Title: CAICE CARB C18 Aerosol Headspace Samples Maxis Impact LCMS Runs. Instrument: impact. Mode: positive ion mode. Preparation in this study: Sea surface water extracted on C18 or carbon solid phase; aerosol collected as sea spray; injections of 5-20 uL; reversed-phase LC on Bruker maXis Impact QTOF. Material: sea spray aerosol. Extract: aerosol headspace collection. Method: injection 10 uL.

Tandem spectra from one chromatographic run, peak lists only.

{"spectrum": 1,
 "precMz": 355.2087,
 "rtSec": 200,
 "msms": [[112.0926,8],[119.0568,9],[123.0796,9],[141.1124,20],[157.0202,10],[183.1114,8],[191.1103,9],[200.1320,14],[206.1181,12],[226.1246,9],[233.1676,16],[251.1720,47],[291.2082,7],[295.1565,9],[309.2183,100],[310.2245,30],[311.2346,11],[319.2128,15],[335.2007,7],[335.2300,13],[337.2543,8],[353.2278,8]]}

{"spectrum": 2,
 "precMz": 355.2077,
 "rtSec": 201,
 "msms": [[96.0858,14],[112.0854,21],[112.1092,18],[123.0821,16],[133.0762,17],[141.1140,46],[175.1211,24],[185.1075,19],[191.1157,15],[205.1630,17],[211.1243,14],[213.1228,15],[247.1057,15],[251.1780,47],[252.1841,35],[280.1225,14],[291.2013,14],[309.2207,100],[310.2209,44],[319.1937,14],[335.2298,14],[337.2061,16]]}

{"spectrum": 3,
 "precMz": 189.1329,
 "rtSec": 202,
 "msms": [[119.0585,10],[131.0608,19],[132.0683,100],[133.0708,12],[145.0763,15],[146.0841,6]]}

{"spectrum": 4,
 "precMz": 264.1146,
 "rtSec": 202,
 "msms": [[131.0607,9],[132.0675,20],[133.0712,23],[134.0750,4],[145.0752,8],[146.0781,12],[147.0867,4],[166.1250,5],[192.1004,7],[202.1400,5],[215.1555,12],[216.1588,42],[217.1604,6],[243.1477,10],[244.1546,100],[245.1578,13],[262.1648,48]]}

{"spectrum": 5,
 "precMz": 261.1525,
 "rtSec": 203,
 "msms": [[131.0614,18],[132.0693,54],[133.0737,9],[145.0770,23],[146.0825,6],[159.0921,4],[215.1562,49],[216.1592,8],[243.1516,100],[244.1543,17]]}

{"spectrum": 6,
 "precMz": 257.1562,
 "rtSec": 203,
 "msms": [[98.9753,7],[119.0591,8],[131.0614,61],[132.0687,100],[132.9566,5],[133.0733,15],[145.0755,40],[146.0813,8],[159.0860,5],[169.0754,8],[170.0854,7],[171.0914,13],[172.0976,10],[173.1051,10],[183.0914,10],[186.1171,9],[187.1233,15],[188.1268,5],[199.1245,33],[215.1534,29],[239.1568,8],[243.1515,28]]}

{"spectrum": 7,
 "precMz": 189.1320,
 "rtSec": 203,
 "msms": [[70.1028,6],[100.9631,5],[106.0684,5],[107.0763,14],[108.0814,7],[119.0613,14],[128.0657,6],[131.0602,33],[132.0690,100],[132.9577,10],[133.0748,6],[134.0618,33],[137.0953,6],[138.0944,5],[145.0768,31],[146.0849,9],[147.1047,6],[149.0831,24],[150.0918,27],[150.1204,7],[159.0991,6],[174.0992,11]]}

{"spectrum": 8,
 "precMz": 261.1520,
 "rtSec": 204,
 "msms": [[131.0612,12],[132.0686,51],[133.0728,10],[145.0769,23],[146.0835,5],[215.1556,45],[216.1598,8],[243.1510,100],[244.1531,15]]}

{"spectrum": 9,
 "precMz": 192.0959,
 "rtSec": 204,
 "msms": [[106.0648,18],[107.0723,23],[108.0802,27],[132.0807,6],[134.0611,58],[135.0650,5],[149.0844,50],[150.0921,100],[151.0945,12],[174.0923,10]]}

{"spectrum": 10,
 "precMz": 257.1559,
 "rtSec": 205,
 "msms": [[98.9758,14],[128.1437,9],[131.0600,54],[131.9554,9],[132.0673,100],[133.0725,10],[138.1242,8],[145.0763,21],[156.1390,76],[170.0860,11],[170.1535,8],[171.0917,17],[172.1010,9],[184.1028,8],[185.1136,9],[185.1702,9],[187.1226,17],[199.1239,21],[200.1285,9],[215.1567,18],[239.1570,8],[243.1489,20]]}

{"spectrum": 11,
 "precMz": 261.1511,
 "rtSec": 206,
 "msms": [[98.9754,11],[111.0788,4],[123.0785,7],[128.9696,4],[131.0598,8],[132.0679,27],[133.0770,7],[145.0735,28],[146.0783,12],[158.0842,6],[158.9987,4],[167.0742,4],[205.0853,4],[215.1557,42],[216.1583,6],[241.1605,4],[243.1508,100],[244.1524,12],[259.1775,7]]}

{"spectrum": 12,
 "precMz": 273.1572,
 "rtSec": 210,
 "msms": [[52.0728,42],[123.0794,57],[132.9563,74],[135.1058,51],[137.0959,41],[138.0888,49],[146.0869,68],[150.9666,59],[158.1010,40],[159.0988,46],[162.0888,42],[165.0905,49],[171.1044,39],[173.9613,100],[176.0984,64],[187.1275,40],[191.9719,38],[200.1211,44],[226.1541,53],[229.1730,79],[257.1692,39],[271.1523,60]]}

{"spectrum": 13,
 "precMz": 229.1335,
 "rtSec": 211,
 "msms": [[104.0515,47],[106.0633,48],[109.0612,55],[109.0971,56],[111.0860,31],[113.0452,33],[119.0847,47],[121.1030,51],[123.0811,100],[129.1254,37],[131.0571,39],[134.0625,85],[136.0725,48],[140.8388,34],[148.1233,34],[149.1110,32],[155.0680,44],[159.0901,39],[169.9621,31],[172.0760,33],[188.0898,32],[197.0998,47]]}

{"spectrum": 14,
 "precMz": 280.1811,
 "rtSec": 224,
 "msms": [[100.1109,18],[107.0825,5],[108.0800,6],[109.0648,35],[111.0424,51],[123.0807,5],[133.0788,5],[135.0807,100],[136.0857,13],[137.0950,4],[139.0750,5],[153.0933,6],[155.1062,5],[163.0783,25],[181.0871,95],[182.0878,12],[183.0840,5],[183.1083,5],[223.0956,12]]}

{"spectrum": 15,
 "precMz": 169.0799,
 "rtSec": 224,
 "msms": [[91.0561,12],[93.0669,11],[94.9915,10],[95.0477,12],[95.0826,11],[96.0566,10],[97.0610,10],[98.9728,12],[105.0691,10],[107.0468,12],[107.0814,12],[108.0615,11],[109.0648,44],[111.0803,23],[120.9938,13],[123.0389,14],[123.0804,100],[124.0852,12],[125.0997,11],[134.0390,12],[155.0034,10],[157.8037,12]]}

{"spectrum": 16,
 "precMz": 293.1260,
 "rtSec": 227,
 "msms": [[53.0721,9],[119.0579,19],[119.0909,9],[121.1162,8],[129.0458,17],[134.1062,8],[141.1150,9],[161.0904,12],[176.1104,24],[176.1386,10],[178.1217,22],[179.0750,9],[186.8701,10],[191.9707,8],[192.1057,9],[195.1143,14],[211.0664,11],[223.0659,9],[247.0997,100],[247.1556,9],[248.1002,31],[275.1489,8]]}

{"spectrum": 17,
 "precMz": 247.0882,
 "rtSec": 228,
 "msms": [[104.0450,14],[109.0679,13],[122.1061,10],[123.1160,12],[124.0794,9],[128.9424,9],[131.0613,100],[132.0666,14],[132.9084,11],[141.0750,11],[144.0811,13],[147.1214,9],[151.0622,10],[159.0930,13],[162.1092,14],[167.0404,9],[167.9025,11],[179.0458,12],[192.1026,38],[199.0562,10],[221.0880,10],[245.1634,21]]}

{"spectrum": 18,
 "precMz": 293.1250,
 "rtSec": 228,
 "msms": [[68.0876,8],[96.0780,8],[106.0573,9],[114.9442,9],[132.0707,15],[132.9581,16],[143.0875,11],[165.0980,13],[167.9241,8],[176.1063,13],[177.0716,9],[178.1229,44],[182.0439,11],[202.1404,9],[220.0899,12],[240.0853,9],[242.0490,9],[247.0985,100],[248.1025,27],[253.1030,9],[275.1227,10],[291.1659,12]]}

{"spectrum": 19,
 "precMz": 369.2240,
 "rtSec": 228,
 "msms": [[138.0585,9],[141.1145,35],[142.1147,9],[147.0927,8],[177.0995,6],[179.0698,6],[195.0993,100],[196.1037,13],[197.1073,9],[211.0669,9],[220.1353,8],[226.1087,7],[233.1666,11],[234.1631,8],[256.1572,8],[265.1926,27],[309.1394,7],[323.2340,45],[324.2380,21],[325.2401,8],[333.1653,8],[349.1944,7]]}

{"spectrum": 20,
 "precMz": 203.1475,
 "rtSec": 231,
 "msms": [[89.0796,9],[97.0060,8],[98.9757,10],[103.9602,9],[105.0519,9],[110.0759,8],[110.9833,8],[119.0605,12],[130.0648,9],[131.0622,21],[132.0675,100],[133.0754,20],[143.0684,9],[145.0766,61],[146.0783,12],[153.0263,8],[158.0890,9],[161.1088,12],[169.0782,9],[173.1087,8],[183.8296,8],[189.9818,9]]}

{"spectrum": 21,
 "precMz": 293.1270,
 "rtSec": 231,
 "msms": [[109.0974,11],[135.0121,11],[135.1069,11],[140.0676,11],[141.1223,11],[143.0921,11],[145.0350,11],[148.0877,12],[150.0895,13],[164.1040,11],[177.0851,12],[183.0835,11],[192.1065,13],[195.0643,15],[196.0626,11],[227.0724,15],[235.1077,18],[247.1012,100],[248.1045,60],[248.1444,11],[278.2018,14],[291.1620,46]]}

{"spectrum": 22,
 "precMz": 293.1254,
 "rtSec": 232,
 "msms": [[98.9745,14],[102.0327,14],[109.0632,14],[119.0569,14],[123.0791,25],[146.0881,14],[147.0862,21],[163.0725,15],[163.1258,17],[167.9202,23],[173.0273,14],[179.0812,14],[203.1165,19],[213.1107,20],[235.0965,36],[235.1230,19],[247.1011,59],[248.1039,47],[249.1004,40],[254.9724,14],[263.7309,14],[291.1627,100]]}

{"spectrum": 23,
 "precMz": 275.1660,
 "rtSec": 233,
 "msms": [[131.0611,16],[132.0679,34],[133.0734,6],[145.0762,23],[146.0807,4],[159.0908,4],[215.1550,53],[216.1565,9],[243.1496,100],[244.1511,25]]}

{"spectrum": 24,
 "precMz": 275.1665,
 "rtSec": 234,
 "msms": [[131.0594,10],[132.0683,41],[133.0713,6],[145.0758,18],[215.1553,40],[216.1574,9],[243.1504,100],[244.1529,17]]}

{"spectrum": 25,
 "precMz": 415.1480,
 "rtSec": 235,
 "msms": [[141.1155,25],[147.0874,19],[154.0661,12],[155.9875,13],[169.0957,12],[175.1301,12],[177.1109,17],[195.1225,12],[208.0895,12],[209.0511,22],[209.1177,14],[224.0588,12],[227.0602,100],[227.1242,16],[228.0610,27],[245.0705,94],[246.0733,13],[261.0346,17],[263.0797,13],[264.0845,15],[373.1133,14],[394.1321,12]]}

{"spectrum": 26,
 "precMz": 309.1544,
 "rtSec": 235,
 "msms": [[91.0613,56],[94.0689,56],[109.1181,57],[110.0591,53],[123.0824,65],[125.1009,54],[133.1124,56],[141.1149,71],[143.0914,53],[158.0957,63],[192.1361,59],[211.0142,56],[211.1153,52],[219.0712,52],[227.0587,71],[229.0754,76],[231.1145,100],[245.0662,75],[247.1366,86],[263.0877,67],[267.0842,55],[307.1523,89]]}

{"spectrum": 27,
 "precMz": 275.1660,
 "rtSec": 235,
 "msms": [[123.0764,5],[131.0583,15],[131.0852,5],[132.0685,40],[132.9614,7],[133.0701,7],[145.0754,22],[146.0806,17],[157.0774,5],[158.0847,6],[159.0899,7],[172.1051,6],[185.1129,8],[191.9739,6],[215.1540,41],[216.1566,12],[227.0657,6],[235.0912,7],[243.1505,100],[244.1526,21],[251.0902,6],[257.1559,7]]}

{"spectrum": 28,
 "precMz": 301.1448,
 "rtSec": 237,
 "msms": [[123.0771,25],[133.0756,56],[141.1152,13],[145.0785,11],[165.0911,70],[166.0952,12],[174.0730,10],[182.0827,12],[183.0901,27],[199.1246,18],[200.1113,13],[223.1235,26],[224.1296,17],[225.1042,100],[226.1108,21],[241.1343,18],[244.1263,9],[255.1258,10],[259.0856,11],[283.1459,69],[284.1438,20],[299.1765,9]]}

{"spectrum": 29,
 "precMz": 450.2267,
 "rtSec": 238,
 "msms": [[102.0751,46],[121.0593,46],[123.0862,71],[133.0815,56],[134.0826,49],[141.1161,53],[144.0738,88],[163.0474,45],[174.0730,50],[177.1142,100],[197.0804,52],[217.0980,60],[251.0767,58],[251.1243,59],[279.1187,60],[279.1571,69],[283.0908,57],[283.1560,55],[425.7286,71],[447.2327,88],[447.7376,76],[448.2246,64]]}

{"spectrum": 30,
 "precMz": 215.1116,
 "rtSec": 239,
 "msms": [[90.9436,15],[108.0624,15],[112.9531,12],[114.9469,31],[116.9273,14],[119.0601,21],[121.0990,15],[128.0516,15],[130.9637,21],[131.0602,15],[132.9596,100],[133.9593,19],[142.9539,45],[143.0644,18],[144.0867,13],[156.0695,19],[158.0851,25],[169.0979,15],[171.0933,69],[172.1017,37],[173.9709,14],[181.1204,16]]}
